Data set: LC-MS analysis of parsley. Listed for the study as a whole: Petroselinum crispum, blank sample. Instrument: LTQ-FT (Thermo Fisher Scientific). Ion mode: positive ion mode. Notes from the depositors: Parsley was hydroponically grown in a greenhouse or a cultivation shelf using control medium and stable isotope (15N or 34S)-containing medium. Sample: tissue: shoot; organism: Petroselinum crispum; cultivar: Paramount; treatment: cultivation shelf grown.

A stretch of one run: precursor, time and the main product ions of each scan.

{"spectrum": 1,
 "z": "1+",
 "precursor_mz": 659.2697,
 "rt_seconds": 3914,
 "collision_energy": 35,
 "ms2": {"303.156": 4, "494.145": 3, "583.436": 7, "584.490": 11, "599.472": 3, "600.427": 4, "627.353": 70, "628.302": 100, "641.383": 3, "642.366": 4}}

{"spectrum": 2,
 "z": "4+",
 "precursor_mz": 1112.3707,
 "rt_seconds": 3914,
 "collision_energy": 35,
 "ms2": {"639.766": 7, "648.604": 11, "696.111": 6, "705.088": 23, "859.645": 6, "1012.812": 16, "1069.799": 5, "1364.005": 4, "1518.745": 100, "1519.674": 6}}

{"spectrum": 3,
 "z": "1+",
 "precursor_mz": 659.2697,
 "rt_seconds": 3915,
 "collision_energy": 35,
 "ms2": {"285.249": 3, "303.082": 3, "494.250": 4, "495.450": 2, "583.388": 6, "584.390": 11, "600.428": 4, "627.266": 63, "628.229": 100, "642.288": 3}}

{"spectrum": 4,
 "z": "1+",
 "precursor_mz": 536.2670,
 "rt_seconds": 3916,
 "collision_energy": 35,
 "ms2": {"326.282": 2, "354.273": 9, "355.305": 5, "372.284": 100, "373.281": 44, "390.331": 4, "518.290": 2, "519.279": 3}}

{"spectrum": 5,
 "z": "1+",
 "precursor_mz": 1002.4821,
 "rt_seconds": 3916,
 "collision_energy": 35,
 "ms2": {"675.392": 3, "693.434": 42, "694.553": 15, "711.392": 3, "822.453": 16, "823.502": 7, "840.425": 100, "841.417": 38, "855.334": 10, "984.442": 5}}

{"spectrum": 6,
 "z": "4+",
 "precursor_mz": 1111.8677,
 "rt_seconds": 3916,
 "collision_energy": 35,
 "ms2": {"767.790": 82, "831.240": 52, "983.548": 82, "986.932": 82, "1012.719": 56, "1026.780": 59, "1066.225": 100, "1079.158": 59, "1094.709": 66, "1126.159": 98}}

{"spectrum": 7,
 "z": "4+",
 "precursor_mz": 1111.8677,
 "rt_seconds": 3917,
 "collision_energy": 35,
 "ms2": {"639.269": 5, "648.684": 11, "705.047": 36, "1012.978": 23, "1364.074": 12, "1364.811": 14, "1408.829": 6, "1409.941": 7, "1518.875": 100, "1519.518": 50}}

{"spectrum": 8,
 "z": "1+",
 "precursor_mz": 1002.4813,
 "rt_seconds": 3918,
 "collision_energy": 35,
 "ms2": {"675.457": 4, "693.434": 44, "694.481": 16, "711.362": 4, "822.456": 15, "823.531": 5, "840.447": 100, "841.451": 38, "855.337": 9, "984.499": 4}}

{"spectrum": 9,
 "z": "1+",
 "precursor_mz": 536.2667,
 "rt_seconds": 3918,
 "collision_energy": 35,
 "ms2": {"354.292": 8, "355.257": 4, "372.278": 100, "373.297": 41, "390.262": 4, "518.326": 3, "519.302": 2}}

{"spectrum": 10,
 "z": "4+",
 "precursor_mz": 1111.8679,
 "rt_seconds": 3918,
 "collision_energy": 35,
 "ms2": {"534.581": 28, "549.407": 52, "679.438": 14, "713.531": 43, "717.264": 28, "1009.346": 26, "1036.763": 36, "1067.160": 19, "1075.456": 12, "1093.594": 100}}

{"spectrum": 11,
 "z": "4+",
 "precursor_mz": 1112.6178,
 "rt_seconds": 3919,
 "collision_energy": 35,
 "ms2": {"592.051": 8, "648.280": 13, "704.934": 18, "705.602": 9, "1013.112": 18, "1364.358": 20, "1408.936": 9, "1518.873": 100, "1519.581": 50, "1575.598": 9}}

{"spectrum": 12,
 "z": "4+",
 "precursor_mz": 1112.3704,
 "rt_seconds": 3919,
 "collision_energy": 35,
 "ms2": {"648.411": 10, "704.985": 19, "859.762": 5, "1012.936": 20, "1093.946": 5, "1364.069": 9, "1408.972": 9, "1518.744": 100, "1519.560": 9, "1575.657": 4}}

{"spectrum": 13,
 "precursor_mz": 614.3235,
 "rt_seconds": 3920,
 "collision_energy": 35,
 "ms2": {"367.350": 19, "429.255": 19, "459.363": 23, "479.697": 31, "568.035": 24, "569.258": 22, "577.722": 26, "595.311": 62, "596.401": 100, "597.274": 24}}

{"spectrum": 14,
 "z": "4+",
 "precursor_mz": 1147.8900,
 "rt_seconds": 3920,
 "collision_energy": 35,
 "ms2": {"926.376": 45, "961.681": 45, "1334.286": 41, "1334.945": 100, "1335.604": 27, "1370.200": 55, "1371.008": 24, "1419.696": 59, "1469.262": 33, "1525.952": 24}}

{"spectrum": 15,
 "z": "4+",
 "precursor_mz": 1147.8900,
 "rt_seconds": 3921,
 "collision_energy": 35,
 "ms2": {"827.360": 20, "926.251": 29, "961.762": 49, "962.537": 23, "1334.787": 100, "1335.456": 56, "1370.859": 63, "1419.628": 22, "1420.347": 37, "1469.626": 33}}

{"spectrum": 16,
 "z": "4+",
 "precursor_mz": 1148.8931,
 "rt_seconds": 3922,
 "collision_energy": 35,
 "ms2": {"876.768": 35, "926.255": 19, "961.761": 44, "1334.712": 100, "1335.528": 29, "1370.369": 40, "1419.279": 18, "1420.094": 57, "1469.233": 18, "1526.215": 15}}

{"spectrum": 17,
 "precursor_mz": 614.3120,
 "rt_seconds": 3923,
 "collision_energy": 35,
 "ms2": {"333.363": 38, "374.061": 25, "479.471": 31, "542.236": 25, "567.185": 31, "569.704": 26, "586.037": 51, "588.606": 33, "595.450": 100, "596.401": 44}}

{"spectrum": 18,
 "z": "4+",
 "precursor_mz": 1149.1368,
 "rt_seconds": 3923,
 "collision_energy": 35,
 "ms2": {"827.291": 29, "876.694": 29, "926.184": 18, "961.910": 34, "1334.369": 22, "1335.128": 100, "1370.673": 23, "1419.717": 24, "1420.487": 34, "1469.581": 21}}

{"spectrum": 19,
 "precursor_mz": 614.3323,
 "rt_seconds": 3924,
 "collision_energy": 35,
 "ms2": {"256.307": 37, "407.215": 24, "460.693": 37, "551.441": 47, "578.341": 31, "592.776": 46, "595.355": 28, "596.080": 73, "596.830": 100, "597.552": 33}}

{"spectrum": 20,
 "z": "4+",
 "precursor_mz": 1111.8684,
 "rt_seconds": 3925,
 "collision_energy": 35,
 "ms2": {"648.350": 12, "705.204": 41, "1013.168": 23, "1051.380": 10, "1188.775": 9, "1364.199": 19, "1365.123": 15, "1518.799": 83, "1519.662": 100, "1575.738": 13}}

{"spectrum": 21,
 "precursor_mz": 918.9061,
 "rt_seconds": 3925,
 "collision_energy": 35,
 "ms2": {"598.444": 39, "657.473": 32, "686.474": 30, "761.713": 100, "800.288": 30, "827.348": 36, "862.479": 33, "877.015": 49, "889.940": 85, "900.370": 46}}

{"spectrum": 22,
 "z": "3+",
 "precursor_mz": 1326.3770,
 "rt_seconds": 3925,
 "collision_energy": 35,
 "ms2": {"1008.407": 10, "1026.406": 13, "1080.319": 9, "1214.779": 14, "1238.796": 11, "1369.639": 60, "1418.844": 24, "1419.447": 17, "1475.626": 99, "1617.143": 100}}

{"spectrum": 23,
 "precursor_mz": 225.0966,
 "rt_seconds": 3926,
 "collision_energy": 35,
 "ms2": {"161.022": 6, "163.042": 15, "179.173": 5, "183.181": 11, "184.005": 25, "189.101": 20, "197.147": 9, "207.008": 100, "208.994": 19, "211.062": 7}}

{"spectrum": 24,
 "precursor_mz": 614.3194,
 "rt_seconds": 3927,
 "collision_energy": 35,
 "ms2": {"406.483": 19, "452.483": 29, "567.637": 31, "570.331": 21, "585.597": 22, "595.415": 88, "596.284": 100, "597.883": 38, "599.406": 21, "607.079": 27}}

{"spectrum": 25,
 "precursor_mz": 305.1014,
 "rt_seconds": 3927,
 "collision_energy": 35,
 "ms2": {"203.015": 100, "287.175": 3}}

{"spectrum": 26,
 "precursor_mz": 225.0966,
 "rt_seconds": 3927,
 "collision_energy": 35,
 "ms2": {"125.038": 8, "160.979": 17, "162.928": 18, "184.007": 31, "189.086": 23, "197.024": 11, "207.023": 100, "208.034": 8, "209.069": 24, "211.078": 11}}

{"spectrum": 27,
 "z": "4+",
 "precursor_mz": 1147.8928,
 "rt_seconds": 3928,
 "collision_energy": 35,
 "ms2": {"412.110": 60, "510.953": 34, "990.433": 60, "1013.283": 100, "1016.331": 63, "1088.563": 48, "1129.677": 76, "1222.358": 38, "1427.214": 63, "1666.743": 30}}

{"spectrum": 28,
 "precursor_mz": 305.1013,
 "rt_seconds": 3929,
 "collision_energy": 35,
 "ms2": {"202.980": 100, "287.162": 3}}

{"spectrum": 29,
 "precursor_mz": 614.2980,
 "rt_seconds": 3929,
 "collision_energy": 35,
 "ms2": {"431.711": 27, "467.212": 71, "469.525": 25, "527.744": 24, "569.404": 54, "570.311": 31, "578.260": 26, "586.429": 27, "595.288": 86, "596.386": 100}}

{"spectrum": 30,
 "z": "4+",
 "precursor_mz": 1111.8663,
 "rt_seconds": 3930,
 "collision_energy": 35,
 "ms2": {"648.142": 12, "705.161": 44, "1013.483": 22, "1081.495": 6, "1364.325": 10, "1365.067": 9, "1408.887": 8, "1409.995": 7, "1518.844": 67, "1519.720": 100}}

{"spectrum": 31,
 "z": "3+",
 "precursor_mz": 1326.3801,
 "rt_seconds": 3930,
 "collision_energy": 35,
 "ms2": {"1215.460": 10, "1369.379": 22, "1370.013": 60, "1419.031": 30, "1419.726": 26, "1475.701": 60, "1476.409": 26, "1616.873": 12, "1617.591": 100, "1690.906": 10}}

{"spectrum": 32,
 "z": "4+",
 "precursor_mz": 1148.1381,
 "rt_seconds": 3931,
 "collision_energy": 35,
 "ms2": {"826.931": 17, "876.693": 34, "926.134": 28, "961.527": 34, "1334.537": 100, "1370.208": 38, "1419.415": 25, "1420.045": 16, "1469.016": 12, "1469.673": 16}}

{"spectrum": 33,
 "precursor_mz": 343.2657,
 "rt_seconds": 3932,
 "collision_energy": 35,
 "ms2": {"240.256": 100, "325.268": 10}}

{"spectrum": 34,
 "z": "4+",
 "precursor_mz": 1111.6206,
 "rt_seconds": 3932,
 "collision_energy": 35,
 "ms2": {"712.422": 59, "787.736": 81, "813.459": 65, "819.840": 32, "820.482": 32, "967.422": 46, "1025.363": 100, "1035.922": 35, "1047.618": 58, "1074.516": 37}}

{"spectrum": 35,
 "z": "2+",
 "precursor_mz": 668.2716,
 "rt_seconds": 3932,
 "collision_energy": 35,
 "ms2": {"303.166": 7, "399.459": 4, "456.283": 4, "627.280": 100, "633.140": 4, "643.324": 23, "645.343": 4, "650.428": 24, "651.627": 9, "659.168": 17}}

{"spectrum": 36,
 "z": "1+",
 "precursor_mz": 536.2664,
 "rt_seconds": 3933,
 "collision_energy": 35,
 "ms2": {"354.235": 9, "372.263": 100, "390.227": 4, "518.352": 4}}

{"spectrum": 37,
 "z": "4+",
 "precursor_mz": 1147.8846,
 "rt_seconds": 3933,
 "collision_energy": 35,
 "ms2": {"876.658": 64, "905.018": 25, "911.983": 22, "926.035": 42, "961.314": 26, "1334.265": 100, "1369.849": 45, "1419.373": 23, "1468.875": 49, "1525.484": 19}}

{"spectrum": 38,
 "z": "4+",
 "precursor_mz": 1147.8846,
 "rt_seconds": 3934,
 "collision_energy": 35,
 "ms2": {"770.441": 16, "827.115": 17, "876.742": 23, "926.098": 13, "961.778": 34, "1334.657": 100, "1370.109": 41, "1419.744": 40, "1469.274": 20, "1525.425": 12}}

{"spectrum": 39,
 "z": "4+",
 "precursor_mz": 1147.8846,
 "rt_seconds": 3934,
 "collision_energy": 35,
 "ms2": {"622.972": 44, "771.409": 69, "777.286": 42, "863.732": 54, "958.165": 45, "1045.493": 100, "1083.247": 47, "1128.915": 77, "1129.577": 81, "1131.052": 53}}

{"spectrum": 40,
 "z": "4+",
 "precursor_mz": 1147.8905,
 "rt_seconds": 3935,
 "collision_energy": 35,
 "ms2": {"827.010": 12, "867.905": 12, "876.450": 19, "911.873": 21, "961.680": 20, "1334.384": 100, "1370.022": 58, "1419.468": 41, "1420.154": 13, "1468.980": 49}}

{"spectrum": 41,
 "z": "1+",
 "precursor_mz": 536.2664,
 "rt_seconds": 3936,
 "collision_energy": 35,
 "ms2": {"354.229": 10, "372.362": 100, "390.353": 3, "518.261": 5}}

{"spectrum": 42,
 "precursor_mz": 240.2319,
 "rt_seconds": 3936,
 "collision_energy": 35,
 "ms2": {"81.039": 18, "83.074": 20, "85.013": 5, "94.998": 65, "97.009": 6, "109.025": 74, "123.112": 17, "165.121": 11, "183.045": 100, "222.043": 11}}

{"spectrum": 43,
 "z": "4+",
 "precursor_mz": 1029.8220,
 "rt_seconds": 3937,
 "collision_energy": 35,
 "ms2": {"769.439": 74, "770.669": 37, "826.788": 55, "867.391": 100, "876.552": 46, "900.591": 27, "926.266": 56, "962.304": 36, "1007.860": 31, "1011.220": 47}}

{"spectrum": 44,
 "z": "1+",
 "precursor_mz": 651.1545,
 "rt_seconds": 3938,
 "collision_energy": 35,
 "ms2": {"271.045": 100, "433.156": 4, "475.163": 4, "519.180": 62, "565.182": 5, "633.400": 3}}

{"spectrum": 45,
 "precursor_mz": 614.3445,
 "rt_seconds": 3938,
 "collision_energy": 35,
 "ms2": {"384.214": 35, "479.689": 26, "488.674": 32, "505.554": 32, "507.330": 31, "538.857": 27, "540.196": 26, "586.388": 28, "595.598": 49, "596.488": 100}}

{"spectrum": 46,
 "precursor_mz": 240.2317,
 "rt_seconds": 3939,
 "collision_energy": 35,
 "ms2": {"81.041": 16, "82.969": 15, "85.049": 5, "95.070": 65, "108.978": 74, "123.078": 12, "165.170": 9, "182.994": 100, "212.109": 9, "222.130": 12}}

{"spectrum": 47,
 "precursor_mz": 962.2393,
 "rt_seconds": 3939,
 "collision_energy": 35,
 "ms2": {"519.108": 32, "741.456": 22, "806.168": 24, "858.026": 29, "859.263": 22, "904.951": 41, "918.337": 22, "929.427": 23, "936.408": 21, "943.156": 100}}

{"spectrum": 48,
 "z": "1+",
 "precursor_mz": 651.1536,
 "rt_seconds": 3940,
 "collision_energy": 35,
 "ms2": {"271.074": 100, "403.252": 3, "433.123": 4, "475.171": 3, "501.057": 2, "519.239": 59, "565.076": 5, "633.202": 4}}

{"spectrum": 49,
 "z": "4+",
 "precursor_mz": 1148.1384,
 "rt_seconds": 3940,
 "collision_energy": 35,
 "ms2": {"821.766": 32, "838.719": 44, "876.273": 100, "967.674": 49, "1062.175": 46, "1063.402": 31, "1129.082": 36, "1129.892": 52, "1131.583": 34, "1397.683": 36}}

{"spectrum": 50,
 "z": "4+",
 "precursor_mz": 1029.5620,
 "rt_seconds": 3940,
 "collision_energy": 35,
 "ms2": {"769.478": 100, "867.741": 46, "876.530": 58, "926.096": 49, "961.424": 76, "996.281": 52, "1011.509": 42, "1073.422": 78, "1116.125": 35, "1296.671": 26}}

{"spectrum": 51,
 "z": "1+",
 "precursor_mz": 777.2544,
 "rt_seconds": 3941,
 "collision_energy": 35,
 "ms2": {"271.045": 100, "313.243": 3, "433.079": 4, "483.366": 3, "519.104": 62, "529.143": 2, "617.814": 3, "691.154": 6, "719.500": 4, "759.369": 7}}

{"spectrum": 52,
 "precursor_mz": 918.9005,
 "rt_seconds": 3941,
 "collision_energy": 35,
 "ms2": {"633.025": 30, "686.560": 100, "713.803": 37, "758.872": 40, "817.952": 62, "826.979": 58, "856.665": 32, "867.896": 31, "890.230": 36, "900.677": 39}}

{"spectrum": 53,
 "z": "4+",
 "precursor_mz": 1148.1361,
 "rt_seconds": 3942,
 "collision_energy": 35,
 "ms2": {"691.445": 46, "697.141": 47, "708.384": 50, "784.240": 76, "837.505": 37, "930.484": 43, "1064.608": 50, "1103.923": 100, "1129.662": 51, "1419.549": 94}}

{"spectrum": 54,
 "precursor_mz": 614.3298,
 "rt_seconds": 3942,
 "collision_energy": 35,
 "ms2": {"345.324": 17, "414.484": 22, "548.063": 17, "554.288": 20, "569.469": 19, "570.464": 22, "572.608": 19, "586.449": 21, "595.664": 100, "596.482": 36}}

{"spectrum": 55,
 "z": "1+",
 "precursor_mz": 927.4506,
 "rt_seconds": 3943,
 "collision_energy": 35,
 "ms2": {"642.557": 2, "644.605": 4, "676.465": 16, "730.343": 2, "747.408": 11, "765.472": 100, "789.513": 3, "873.509": 5, "891.506": 4, "909.481": 4}}

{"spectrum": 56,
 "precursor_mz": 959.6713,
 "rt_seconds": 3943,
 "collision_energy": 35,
 "ms2": {"271.155": 32, "517.384": 19, "519.197": 90, "601.104": 12, "616.714": 14, "693.489": 19, "711.594": 11, "909.809": 21, "923.489": 19, "941.322": 100}}

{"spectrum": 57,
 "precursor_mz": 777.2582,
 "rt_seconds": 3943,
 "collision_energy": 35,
 "ms2": {"271.182": 100, "433.050": 7, "475.159": 5, "519.112": 51, "529.163": 6, "643.234": 5, "691.170": 5, "741.668": 5, "758.144": 6, "758.965": 11}}

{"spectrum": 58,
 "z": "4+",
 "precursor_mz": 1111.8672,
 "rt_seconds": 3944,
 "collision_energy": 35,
 "ms2": {"648.378": 10, "690.895": 10, "704.771": 18, "737.027": 12, "859.695": 9, "1012.859": 23, "1093.654": 8, "1363.771": 28, "1377.744": 12, "1518.481": 100}}

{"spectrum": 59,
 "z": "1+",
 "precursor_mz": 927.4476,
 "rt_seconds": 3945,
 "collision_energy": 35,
 "ms2": {"644.581": 7, "676.535": 14, "730.462": 3, "747.475": 11, "764.875": 15, "765.549": 100, "807.508": 4, "873.492": 4, "891.659": 5, "908.957": 4}}

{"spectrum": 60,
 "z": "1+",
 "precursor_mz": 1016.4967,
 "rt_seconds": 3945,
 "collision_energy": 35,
 "ms2": {"308.259": 25, "529.289": 19, "689.439": 13, "707.491": 12, "725.354": 11, "836.384": 43, "851.526": 10, "854.380": 100, "887.481": 17, "998.311": 33}}

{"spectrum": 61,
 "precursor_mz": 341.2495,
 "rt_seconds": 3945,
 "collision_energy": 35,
 "ms2": {"109.028": 3, "120.956": 3, "135.136": 3, "146.969": 2, "175.059": 2, "245.221": 3, "247.176": 6, "299.315": 3, "305.181": 3, "323.234": 100}}

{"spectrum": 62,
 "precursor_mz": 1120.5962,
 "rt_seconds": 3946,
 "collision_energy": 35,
 "ms2": {"391.274": 39, "524.329": 19, "592.890": 29, "735.729": 20, "795.479": 100, "957.602": 38, "968.403": 19, "990.217": 20, "1082.346": 25, "1102.726": 16}}

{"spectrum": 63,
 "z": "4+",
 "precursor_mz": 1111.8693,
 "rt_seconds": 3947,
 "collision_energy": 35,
 "ms2": {"389.002": 5, "582.499": 8, "648.423": 11, "704.920": 31, "1012.765": 32, "1068.252": 7, "1093.469": 7, "1364.036": 26, "1408.957": 22, "1518.476": 100}}

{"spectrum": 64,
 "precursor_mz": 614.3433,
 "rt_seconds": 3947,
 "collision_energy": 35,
 "ms2": {"439.762": 17, "511.453": 13, "525.405": 15, "542.921": 15, "567.740": 14, "570.447": 30, "572.998": 19, "583.336": 18, "595.371": 34, "596.354": 100}}

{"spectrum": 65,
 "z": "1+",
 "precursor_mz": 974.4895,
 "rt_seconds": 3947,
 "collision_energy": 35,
 "ms2": {"647.321": 9, "665.352": 77, "683.372": 20, "737.618": 6, "794.557": 11, "811.887": 29, "812.495": 100, "827.459": 5, "845.390": 9, "956.533": 10}}

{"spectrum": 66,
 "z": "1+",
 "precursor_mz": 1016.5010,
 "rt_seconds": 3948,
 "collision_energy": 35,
 "ms2": {"308.188": 39, "689.535": 20, "725.222": 28, "836.404": 33, "854.441": 100, "887.161": 21, "941.455": 14, "980.353": 15, "997.920": 29, "998.626": 46}}

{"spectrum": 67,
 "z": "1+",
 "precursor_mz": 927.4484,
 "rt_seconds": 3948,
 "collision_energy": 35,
 "ms2": {"644.501": 5, "645.563": 3, "676.418": 13, "677.484": 6, "747.410": 7, "765.413": 100, "766.425": 37, "789.491": 3, "873.601": 6, "891.489": 5}}

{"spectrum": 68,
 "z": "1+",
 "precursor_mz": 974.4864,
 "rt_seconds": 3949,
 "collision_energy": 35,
 "ms2": {"487.435": 5, "647.451": 8, "665.396": 47, "683.381": 16, "737.512": 4, "794.442": 10, "812.393": 100, "827.467": 8, "845.542": 6, "956.031": 5}}

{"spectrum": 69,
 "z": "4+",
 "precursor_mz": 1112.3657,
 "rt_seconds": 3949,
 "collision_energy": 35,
 "ms2": {"534.083": 4, "592.176": 5, "648.491": 12, "705.038": 8, "1012.769": 26, "1094.032": 5, "1364.255": 12, "1408.915": 5, "1518.830": 100, "1575.546": 4}}

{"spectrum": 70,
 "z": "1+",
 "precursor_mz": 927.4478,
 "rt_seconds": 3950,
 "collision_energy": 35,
 "ms2": {"644.586": 4, "645.493": 3, "676.365": 13, "677.463": 7, "747.419": 11, "748.488": 5, "765.444": 100, "766.406": 45, "891.507": 4, "909.538": 3}}

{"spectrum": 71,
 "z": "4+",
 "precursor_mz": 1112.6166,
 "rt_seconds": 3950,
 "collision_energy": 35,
 "ms2": {"591.769": 4, "639.787": 8, "648.706": 21, "695.939": 4, "705.016": 29, "859.469": 6, "1013.093": 15, "1364.110": 8, "1364.724": 6, "1519.121": 100}}

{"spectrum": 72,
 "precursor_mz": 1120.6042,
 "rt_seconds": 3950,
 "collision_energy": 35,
 "ms2": {"319.295": 19, "921.348": 12, "940.558": 23, "999.521": 16, "1024.059": 24, "1082.001": 41, "1084.534": 31, "1086.249": 12, "1102.210": 100, "1103.921": 29}}

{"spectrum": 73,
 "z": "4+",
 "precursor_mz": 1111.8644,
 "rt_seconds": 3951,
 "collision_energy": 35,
 "ms2": {"787.380": 47, "814.519": 33, "881.591": 46, "968.658": 49, "1023.016": 28, "1066.149": 37, "1080.848": 100, "1083.512": 74, "1090.672": 86, "1518.274": 53}}

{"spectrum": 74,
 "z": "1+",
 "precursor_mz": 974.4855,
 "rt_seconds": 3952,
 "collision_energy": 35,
 "ms2": {"647.441": 6, "665.485": 51, "666.418": 19, "683.372": 18, "684.474": 6, "794.387": 15, "812.426": 100, "813.418": 42, "827.336": 10, "845.373": 9}}

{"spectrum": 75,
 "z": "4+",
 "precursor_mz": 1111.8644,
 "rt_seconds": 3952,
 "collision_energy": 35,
 "ms2": {"648.306": 4, "705.194": 21, "859.523": 6, "1012.945": 24, "1050.421": 9, "1363.708": 5, "1364.349": 6, "1414.005": 5, "1518.717": 100, "1519.773": 5}}

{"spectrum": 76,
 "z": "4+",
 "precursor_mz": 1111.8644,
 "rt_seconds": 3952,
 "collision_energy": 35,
 "ms2": {"591.959": 8, "648.419": 8, "705.072": 18, "860.427": 5, "1013.231": 16, "1363.806": 6, "1364.636": 24, "1408.842": 6, "1518.797": 100, "1519.506": 50}}

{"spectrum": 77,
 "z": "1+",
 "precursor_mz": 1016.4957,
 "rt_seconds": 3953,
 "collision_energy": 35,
 "ms2": {"308.024": 55, "725.527": 16, "818.441": 17, "836.528": 38, "837.559": 22, "854.377": 100, "855.406": 48, "887.415": 24, "998.508": 36, "999.512": 17}}

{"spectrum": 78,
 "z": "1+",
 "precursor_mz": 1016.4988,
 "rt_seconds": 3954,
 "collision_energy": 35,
 "ms2": {"308.091": 47, "707.448": 15, "725.334": 14, "818.492": 14, "836.426": 27, "837.533": 13, "854.368": 100, "855.465": 39, "998.416": 29, "999.403": 22}}

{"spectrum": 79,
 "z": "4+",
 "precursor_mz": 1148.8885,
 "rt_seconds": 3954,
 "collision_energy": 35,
 "ms2": {"876.809": 23, "926.220": 33, "961.671": 31, "1334.609": 100, "1335.506": 55, "1370.510": 57, "1419.483": 22, "1420.130": 36, "1469.278": 20, "1526.133": 19}}

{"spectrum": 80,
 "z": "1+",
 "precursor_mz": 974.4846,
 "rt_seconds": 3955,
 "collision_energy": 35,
 "ms2": {"665.424": 49, "666.574": 21, "683.409": 14, "684.421": 5, "794.471": 13, "812.443": 100, "813.518": 44, "827.422": 11, "845.387": 9, "956.417": 6}}

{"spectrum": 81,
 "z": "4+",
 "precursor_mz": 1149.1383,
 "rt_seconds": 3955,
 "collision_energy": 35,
 "ms2": {"876.843": 42, "926.322": 39, "962.017": 68, "1334.730": 100, "1335.358": 64, "1370.263": 48, "1370.886": 42, "1419.578": 39, "1420.602": 63, "1469.945": 39}}

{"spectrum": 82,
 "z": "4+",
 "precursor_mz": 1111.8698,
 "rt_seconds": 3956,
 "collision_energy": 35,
 "ms2": {"375.266": 48, "571.588": 34, "803.705": 53, "818.705": 60, "917.869": 25, "927.250": 32, "959.497": 22, "1093.332": 44, "1094.007": 100, "1490.969": 25}}

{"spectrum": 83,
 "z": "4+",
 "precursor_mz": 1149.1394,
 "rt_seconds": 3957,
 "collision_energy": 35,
 "ms2": {"876.770": 29, "926.376": 37, "961.832": 72, "1334.688": 96, "1335.345": 100, "1336.065": 25, "1370.270": 58, "1371.187": 43, "1419.797": 43, "1469.936": 41}}

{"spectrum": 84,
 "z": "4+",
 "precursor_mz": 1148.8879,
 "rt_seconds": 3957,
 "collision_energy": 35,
 "ms2": {"827.264": 20, "876.765": 23, "926.218": 28, "961.828": 39, "1334.726": 100, "1335.440": 31, "1370.484": 24, "1419.799": 39, "1469.226": 15, "1469.993": 14}}

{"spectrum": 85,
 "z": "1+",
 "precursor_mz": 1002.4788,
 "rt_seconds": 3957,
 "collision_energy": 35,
 "ms2": {"590.459": 4, "675.434": 12, "693.360": 51, "765.986": 3, "822.353": 16, "840.414": 100, "855.470": 6, "915.997": 3, "927.294": 6, "984.434": 10}}

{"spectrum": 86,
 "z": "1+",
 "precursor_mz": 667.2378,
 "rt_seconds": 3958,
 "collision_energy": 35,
 "ms2": {"287.216": 54, "323.201": 28, "453.419": 48, "485.344": 23, "505.255": 42, "579.583": 28, "607.388": 25, "621.688": 27, "648.246": 44, "649.179": 100}}

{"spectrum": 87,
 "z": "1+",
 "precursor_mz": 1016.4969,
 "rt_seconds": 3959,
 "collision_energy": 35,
 "ms2": {"308.165": 48, "309.129": 19, "726.307": 20, "837.572": 45, "838.542": 21, "854.449": 22, "855.473": 100, "856.483": 39, "888.409": 44, "999.497": 38}}

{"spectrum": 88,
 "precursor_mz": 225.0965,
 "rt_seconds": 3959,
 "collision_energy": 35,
 "ms2": {"163.006": 10, "179.088": 11, "181.015": 8, "183.095": 18, "183.913": 26, "188.963": 24, "197.047": 10, "207.172": 100, "209.060": 24, "210.231": 8}}

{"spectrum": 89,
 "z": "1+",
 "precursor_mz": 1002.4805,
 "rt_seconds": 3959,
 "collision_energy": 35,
 "ms2": {"675.366": 12, "693.514": 30, "711.132": 3, "786.388": 3, "822.520": 15, "840.494": 100, "855.257": 2, "873.406": 3, "966.260": 3, "984.925": 4}}

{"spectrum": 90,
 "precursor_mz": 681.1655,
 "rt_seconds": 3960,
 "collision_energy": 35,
 "ms2": {"286.142": 10, "301.151": 100, "463.241": 5, "469.459": 4, "549.179": 46, "595.288": 10, "637.117": 4, "662.504": 5, "663.569": 3}}

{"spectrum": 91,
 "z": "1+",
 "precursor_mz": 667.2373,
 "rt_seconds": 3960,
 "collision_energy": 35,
 "ms2": {"287.237": 40, "452.929": 20, "505.210": 33, "520.596": 30, "534.977": 59, "613.892": 18, "621.217": 23, "621.856": 21, "648.795": 77, "649.475": 100}}

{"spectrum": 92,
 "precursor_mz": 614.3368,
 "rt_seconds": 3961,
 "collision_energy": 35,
 "ms2": {"207.142": 16, "396.427": 24, "452.377": 27, "495.182": 22, "535.863": 25, "569.585": 52, "570.407": 35, "595.444": 52, "596.564": 100, "604.616": 26}}

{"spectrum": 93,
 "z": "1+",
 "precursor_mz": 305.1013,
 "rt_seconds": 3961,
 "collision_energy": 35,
 "ms2": {"203.004": 100, "287.140": 4}}

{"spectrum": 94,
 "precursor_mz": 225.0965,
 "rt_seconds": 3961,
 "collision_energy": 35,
 "ms2": {"147.046": 4, "163.007": 6, "165.189": 5, "179.075": 4, "183.183": 12, "184.041": 29, "189.170": 21, "197.056": 15, "206.999": 100, "209.046": 15}}

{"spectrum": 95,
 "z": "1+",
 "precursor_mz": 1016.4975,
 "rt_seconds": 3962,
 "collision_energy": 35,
 "ms2": {"308.054": 47, "708.459": 22, "726.345": 28, "837.564": 32, "838.516": 22, "854.463": 35, "855.354": 100, "856.348": 35, "999.331": 67, "1000.431": 25}}

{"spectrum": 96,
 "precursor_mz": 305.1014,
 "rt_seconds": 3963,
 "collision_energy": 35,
 "ms2": {"203.007": 100, "287.122": 4}}

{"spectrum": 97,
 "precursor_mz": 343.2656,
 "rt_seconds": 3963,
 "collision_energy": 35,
 "ms2": {"268.279": 4, "307.197": 4, "314.312": 2, "315.314": 2, "325.230": 100}}

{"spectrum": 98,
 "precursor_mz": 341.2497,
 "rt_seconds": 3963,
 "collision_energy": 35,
 "ms2": {"109.087": 2, "134.992": 3, "231.198": 3, "245.298": 2, "247.173": 3, "299.245": 2, "305.257": 3, "323.244": 100}}

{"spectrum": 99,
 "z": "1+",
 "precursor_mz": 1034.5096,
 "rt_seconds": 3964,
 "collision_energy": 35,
 "ms2": {"854.750": 24, "872.375": 45, "887.227": 38, "889.791": 23, "895.065": 22, "980.510": 24, "990.562": 26, "998.441": 69, "1008.405": 31, "1016.013": 100}}

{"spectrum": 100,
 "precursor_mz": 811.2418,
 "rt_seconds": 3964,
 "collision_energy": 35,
 "ms2": {"271.161": 100, "313.195": 11, "367.238": 3, "519.162": 51, "563.324": 11, "709.538": 5, "766.988": 4, "779.160": 4, "792.501": 7, "793.394": 10}}

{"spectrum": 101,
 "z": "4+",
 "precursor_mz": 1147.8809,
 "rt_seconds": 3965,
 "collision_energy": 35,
 "ms2": {"827.250": 15, "876.514": 25, "926.372": 21, "961.749": 30, "1334.578": 100, "1370.077": 36, "1419.426": 19, "1420.202": 11, "1469.248": 19, "1525.932": 10}}

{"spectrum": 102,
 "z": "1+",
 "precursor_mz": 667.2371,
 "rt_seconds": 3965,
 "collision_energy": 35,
 "ms2": {"488.301": 42, "508.925": 55, "536.407": 34, "559.105": 50, "601.462": 47, "635.540": 42, "648.814": 49, "649.705": 59, "650.647": 100, "659.139": 39}}

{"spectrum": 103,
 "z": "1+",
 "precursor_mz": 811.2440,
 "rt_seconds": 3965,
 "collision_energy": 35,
 "ms2": {"271.078": 100, "313.240": 4, "519.170": 85, "545.305": 8, "562.452": 3, "563.342": 19, "649.583": 4, "679.158": 5, "749.446": 5, "793.213": 9}}

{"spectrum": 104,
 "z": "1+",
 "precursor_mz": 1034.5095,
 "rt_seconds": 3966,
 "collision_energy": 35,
 "ms2": {"596.551": 15, "872.622": 18, "899.935": 16, "943.653": 24, "975.395": 16, "992.903": 23, "997.295": 25, "998.517": 21, "1015.512": 14, "1016.417": 100}}

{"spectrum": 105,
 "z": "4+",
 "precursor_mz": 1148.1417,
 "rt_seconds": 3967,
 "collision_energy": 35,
 "ms2": {"862.393": 11, "890.440": 12, "926.042": 23, "961.508": 30, "1130.169": 16, "1334.542": 100, "1369.940": 35, "1419.472": 37, "1469.039": 16, "1609.388": 17}}

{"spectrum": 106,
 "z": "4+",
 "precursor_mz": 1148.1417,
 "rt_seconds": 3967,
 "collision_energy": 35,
 "ms2": {"770.427": 17, "876.750": 16, "925.945": 19, "926.604": 11, "961.665": 37, "1334.594": 100, "1369.824": 19, "1370.538": 15, "1419.585": 46, "1469.085": 24}}

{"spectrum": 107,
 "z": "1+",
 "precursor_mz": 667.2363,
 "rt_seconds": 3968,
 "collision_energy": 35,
 "ms2": {"453.478": 37, "471.364": 29, "496.802": 28, "506.320": 31, "529.439": 28, "606.178": 77, "607.110": 32, "635.949": 27, "649.616": 100, "650.665": 41}}

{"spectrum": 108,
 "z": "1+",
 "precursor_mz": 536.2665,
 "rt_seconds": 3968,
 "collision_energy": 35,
 "ms2": {"215.214": 2, "354.259": 11, "372.233": 100, "390.329": 6, "490.118": 2, "517.564": 2, "518.453": 7}}

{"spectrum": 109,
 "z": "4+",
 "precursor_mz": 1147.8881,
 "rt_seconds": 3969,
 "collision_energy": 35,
 "ms2": {"826.996": 37, "862.570": 21, "876.685": 44, "961.693": 21, "1334.411": 100, "1335.189": 23, "1370.028": 71, "1419.381": 40, "1469.286": 52, "1609.512": 42}}

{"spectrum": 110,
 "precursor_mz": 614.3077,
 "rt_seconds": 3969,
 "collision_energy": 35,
 "ms2": {"303.346": 26, "426.265": 14, "517.427": 14, "567.928": 24, "569.306": 15, "570.458": 17, "577.843": 18, "594.710": 15, "595.740": 100, "596.571": 75}}

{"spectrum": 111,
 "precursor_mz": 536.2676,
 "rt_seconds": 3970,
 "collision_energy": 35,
 "ms2": {"233.217": 2, "267.229": 2, "308.273": 2, "354.307": 8, "372.347": 100, "390.326": 5, "518.004": 4, "518.679": 7}}

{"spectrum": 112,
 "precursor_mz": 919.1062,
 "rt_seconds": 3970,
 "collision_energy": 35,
 "ms2": {"622.852": 58, "686.483": 62, "735.277": 68, "743.939": 81, "770.621": 100, "799.702": 55, "818.073": 96, "827.444": 52, "876.654": 85, "877.583": 71}}

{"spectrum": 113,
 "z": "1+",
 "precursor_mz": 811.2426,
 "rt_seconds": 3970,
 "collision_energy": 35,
 "ms2": {"271.049": 100, "272.108": 62, "519.189": 30, "520.180": 46, "563.208": 7, "665.558": 19, "673.544": 6, "679.039": 6, "793.429": 23, "794.499": 10}}

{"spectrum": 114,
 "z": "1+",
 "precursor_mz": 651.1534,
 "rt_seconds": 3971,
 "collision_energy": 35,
 "ms2": {"271.073": 100, "403.204": 3, "433.183": 6, "475.038": 2, "519.166": 67, "565.161": 5, "633.306": 3}}

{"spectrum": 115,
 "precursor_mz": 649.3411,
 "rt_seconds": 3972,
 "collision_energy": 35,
 "ms2": {"323.093": 19, "446.399": 15, "501.755": 15, "565.302": 16, "600.922": 20, "602.825": 34, "613.478": 34, "630.638": 55, "631.482": 100, "640.042": 30}}

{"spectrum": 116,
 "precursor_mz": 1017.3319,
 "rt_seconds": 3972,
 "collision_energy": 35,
 "ms2": {"308.216": 42, "461.346": 13, "707.419": 12, "725.384": 20, "818.460": 13, "836.379": 46, "854.362": 100, "887.322": 20, "980.504": 15, "998.377": 50}}

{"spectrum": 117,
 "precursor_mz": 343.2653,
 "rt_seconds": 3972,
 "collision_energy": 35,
 "ms2": {"268.277": 6, "307.333": 5, "314.342": 4, "324.722": 18, "325.399": 100}}

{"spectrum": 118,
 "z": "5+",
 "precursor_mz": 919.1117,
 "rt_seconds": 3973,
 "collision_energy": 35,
 "ms2": {"648.810": 47, "686.690": 65, "742.935": 51, "857.093": 57, "876.733": 90, "890.479": 64, "900.435": 100, "961.935": 91, "994.712": 55, "1334.711": 52}}
